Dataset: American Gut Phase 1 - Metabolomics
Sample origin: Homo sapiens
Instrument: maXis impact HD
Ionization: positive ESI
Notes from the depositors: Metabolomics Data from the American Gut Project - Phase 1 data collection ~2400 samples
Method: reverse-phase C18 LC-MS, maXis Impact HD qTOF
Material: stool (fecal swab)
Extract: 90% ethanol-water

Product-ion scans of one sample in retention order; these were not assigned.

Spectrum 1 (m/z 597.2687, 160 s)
strong (>30%): 597.269
medium (5-30%): 143.072 213.040 221.141 309.055 357.946 377.179 391.471 453.421 479.090 510.186 513.037 543.114 570.187 577.698 579.266 595.214 595.279

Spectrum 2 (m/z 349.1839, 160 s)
strong (>30%): 349.183
medium (5-30%): 113.042 311.151
weak (<5%): 81.069 86.093 111.116 135.083 144.048 170.104 171.092 216.091 243.065 277.143 286.186 326.079 326.899 332.198 347.170

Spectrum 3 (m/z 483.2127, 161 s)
strong (>30%): 180.098 421.217
medium (5-30%): 134.911 231.120 264.095 279.154 306.195 314.160 320.170 347.176 348.179 361.191 404.181 421.171 421.345 422.215 423.227 481.261

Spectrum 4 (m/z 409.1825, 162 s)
strong (>30%): 407.190 409.183
weak (<5%): 119.069 133.106 251.080 256.968 269.164 307.120 313.132 320.146 343.139 346.110 350.151 361.148 365.063 405.111 407.063 407.103

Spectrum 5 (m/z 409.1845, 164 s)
strong (>30%): 407.189
medium (5-30%): 349.184 409.187
weak (<5%): 350.187

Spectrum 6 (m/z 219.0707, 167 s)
strong (>30%): 219.071
medium (5-30%): 124.997 126.047 128.041 148.075 155.038 161.072 168.056 181.067 190.064 195.930 210.004 217.108
weak (<5%): 123.045 179.058 203.059 205.054 214.998

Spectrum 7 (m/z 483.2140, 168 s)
strong (>30%): 180.103 421.214 465.202
medium (5-30%): 181.105 211.095 214.144 256.099 284.127 314.160 345.160 404.171 419.196 422.216 447.191 466.203 467.209 481.262 483.210

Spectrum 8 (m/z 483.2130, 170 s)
strong (>30%): 180.101 404.176 421.213 465.201 466.207
medium (5-30%): 181.102 239.124 299.142 302.166 314.168 359.174 361.191 405.172 419.196 422.218 447.197 481.258 483.214

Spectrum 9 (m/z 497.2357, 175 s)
strong (>30%): 497.236
medium (5-30%): 495.243
weak (<5%): 83.048 89.055 134.091 136.939 173.995 227.026 249.115 261.186 287.153 317.148 329.258 382.117 410.906 414.254 451.817 494.220

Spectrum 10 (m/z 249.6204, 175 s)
strong (>30%): 145.016 183.078 227.104
medium (5-30%): 124.991 139.052 161.066 163.027 171.179 174.070 181.037 189.045 196.089 205.090 207.054 225.137 228.109 232.945 233.070

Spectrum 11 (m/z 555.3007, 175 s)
strong (>30%): 249.116 555.301
medium (5-30%): 86.091 134.089 136.072 186.089 205.093 231.169 235.996 278.007 282.083 322.142 323.912 407.143 437.183 517.191 552.842 553.325

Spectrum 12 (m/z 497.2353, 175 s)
strong (>30%): 495.240 497.237
medium (5-30%): 437.235
weak (<5%): 137.072 151.102 167.077 188.113 197.098 199.102 217.125 324.165 335.179 367.096 371.193 376.091 387.865 482.514 495.151

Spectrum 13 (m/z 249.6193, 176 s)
strong (>30%): 163.028 183.079 189.044 205.094 207.054 227.104 233.070
medium (5-30%): 125.034 139.052 148.056 157.069 161.065 174.071 181.034 208.061 215.059 228.113 248.097

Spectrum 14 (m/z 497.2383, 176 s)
strong (>30%): 495.241
medium (5-30%): 437.236 497.241
weak (<5%): 438.239

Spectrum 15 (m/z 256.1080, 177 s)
strong (>30%): 256.109
medium (5-30%): 159.050 161.065 163.029 183.085 190.075 203.064 205.091 207.053 225.104 227.103 247.107 251.079
weak (<5%): 122.067 147.045 174.077 181.060 196.086

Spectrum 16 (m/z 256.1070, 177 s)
strong (>30%): 256.109
medium (5-30%): 161.064 174.071 177.043 183.079 203.075 205.090 227.107
weak (<5%): 133.082 146.042 159.047 184.083 196.087 197.122 206.099 221.067 225.097 235.104

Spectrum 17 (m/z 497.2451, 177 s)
strong (>30%): 495.241
medium (5-30%): 437.236 497.245
weak (<5%): 438.241

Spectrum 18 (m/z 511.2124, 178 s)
strong (>30%): 509.221
medium (5-30%): 451.215 511.217
weak (<5%): 393.210 394.213 452.218

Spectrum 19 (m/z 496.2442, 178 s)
strong (>30%): 437.236 496.245
medium (5-30%): 438.242

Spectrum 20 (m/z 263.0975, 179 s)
strong (>30%): 263.099
medium (5-30%): 89.062 126.041 130.040 142.066 146.043 155.046 166.085 168.059 177.042 181.062 183.088 204.062 213.059 216.069 225.088 234.095 240.098

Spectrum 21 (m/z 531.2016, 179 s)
strong (>30%): 528.300 531.205
medium (5-30%): 103.040 129.099 169.053 256.069 271.131 291.070 317.159 324.122 324.180 429.057 473.197 499.265 522.206 527.293 529.294 529.323

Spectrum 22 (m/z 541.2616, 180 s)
strong (>30%): 541.262
medium (5-30%): 539.266
weak (<5%): 87.046 133.095 169.066 171.089 217.108 219.057 222.217 232.134 303.075 305.162 342.874 451.955 485.261 495.102 509.225 539.056

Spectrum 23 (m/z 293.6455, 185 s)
strong (>30%): 189.043 207.054 233.071 249.118 271.131 277.094
medium (5-30%): 145.016 161.062 163.029 174.074 181.038 196.085 205.095 218.102 227.103 240.117 251.081 255.074

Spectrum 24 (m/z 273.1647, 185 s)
strong (>30%): 273.168
medium (5-30%): 80.053 133.087 143.081 146.090 177.108 180.136 226.072
weak (<5%): 89.055 118.083 151.037 151.071 164.099 172.889 188.016 192.913 210.094 227.180

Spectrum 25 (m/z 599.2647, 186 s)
strong (>30%): 597.274 599.264
medium (5-30%): 469.794
weak (<5%): 87.944 109.099 175.117 215.058 219.090 223.145 229.034 256.038 262.043 271.129 345.651 449.186 493.760 539.262 546.265

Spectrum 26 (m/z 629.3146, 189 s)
strong (>30%): 629.315
medium (5-30%): 627.318
weak (<5%): 147.036 212.071 251.212 259.115 265.049 314.684 315.160 328.149 338.093 347.128 419.221 423.176 463.295 528.242 549.260 572.777

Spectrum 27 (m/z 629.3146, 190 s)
strong (>30%): 627.321 629.314
medium (5-30%): 569.316
weak (<5%): 315.156 491.070 566.024 570.318 571.325

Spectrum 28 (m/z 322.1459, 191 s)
strong (>30%): 322.146
medium (5-30%): 146.046 159.046 174.077 181.065 183.074 190.068 203.073 207.052 249.115
weak (<5%): 89.058 161.068 177.043 205.046 207.074 221.140 231.051 320.167

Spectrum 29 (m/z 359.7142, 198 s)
strong (>30%): 89.059 133.087 144.078 166.091 177.113 188.105 210.119 351.200
medium (5-30%): 90.063 175.094 221.140 232.131 233.068 254.142 283.174 337.175 340.713 351.703

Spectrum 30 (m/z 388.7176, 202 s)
strong (>30%): 89.059 103.038 133.087 144.070 166.090 173.079 177.112 188.104 210.118 232.129 254.148 371.222 380.201
medium (5-30%): 103.078 138.035 221.142 233.084 381.196
